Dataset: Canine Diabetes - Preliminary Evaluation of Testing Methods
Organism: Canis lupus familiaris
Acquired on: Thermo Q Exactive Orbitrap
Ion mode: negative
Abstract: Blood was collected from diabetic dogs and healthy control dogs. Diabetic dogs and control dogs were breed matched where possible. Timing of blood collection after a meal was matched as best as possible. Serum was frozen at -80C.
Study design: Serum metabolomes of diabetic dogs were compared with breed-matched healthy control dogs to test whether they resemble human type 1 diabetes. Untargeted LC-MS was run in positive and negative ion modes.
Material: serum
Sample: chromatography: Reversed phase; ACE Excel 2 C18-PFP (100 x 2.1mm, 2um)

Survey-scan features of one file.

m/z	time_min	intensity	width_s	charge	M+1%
120.032	0.06	5.6e5	1	-	-
121.016	0.06	3.8e5	2	-	-
135.031	0.06	3.2e5	1	-	-
108.020	0.06	3.2e5	1	-	-
126.031	0.06	2.8e5	1	-	-
124.015	0.06	1.8e5	1	-	-
126.905	0.06	9.1e4	1	-	-
119.036	0.06	3.6e5	1	-	-
165.041	0.06	2.0e5	1	-	-
188.033	0.06	1.9e5	1	-	-
200.044	0.06	1.8e5	1	-	-
134.047	0.06	1.7e5	1	-	-
94.004	0.06	1.6e5	1	-	-
90.009	0.06	1.2e5	2	-	-
187.038	0.06	1.1e5	1	-	-
96.020	0.06	8.5e4	2	-	-
200.033	0.06	8.2e4	1	-	-
186.053	0.06	7.3e4	1	-	-
123.902	0.06	6.0e5	1	-	-
163.898	0.06	5.0e5	1	-	-
125.900	0.06	3.7e5	1	-	-
306.919	0.06	3.4e5	1	-	-
84.951	0.06	2.2e5	1	-	-
149.995	0.06	2.1e5	1	-	-
850.561	0.06	1.7e5	1	-	-
802.560	0.06	1.0e5	1	-	-
162.982	0.06	8.7e4	1	-	-
308.916	0.06	8.7e4	1	-	-
186.079	0.06	8.5e4	1	-	-
179.057	0.06	8.2e4	1	-	-
195.014	0.06	7.4e4	1	-	-
129.936	0.07	5.5e5	1	-	-
316.948	0.07	5.5e5	1	-	-
114.934	0.07	4.9e5	1	-	-
146.923	0.07	4.6e5	1	-	-
109.041	0.07	4.0e5	1	-	-
115.921	0.07	4.0e5	1	-	-
118.927	0.07	2.7e5	1	-	-
203.938	0.07	2.6e5	1	-	-
110.036	0.07	2.6e5	1	-	-
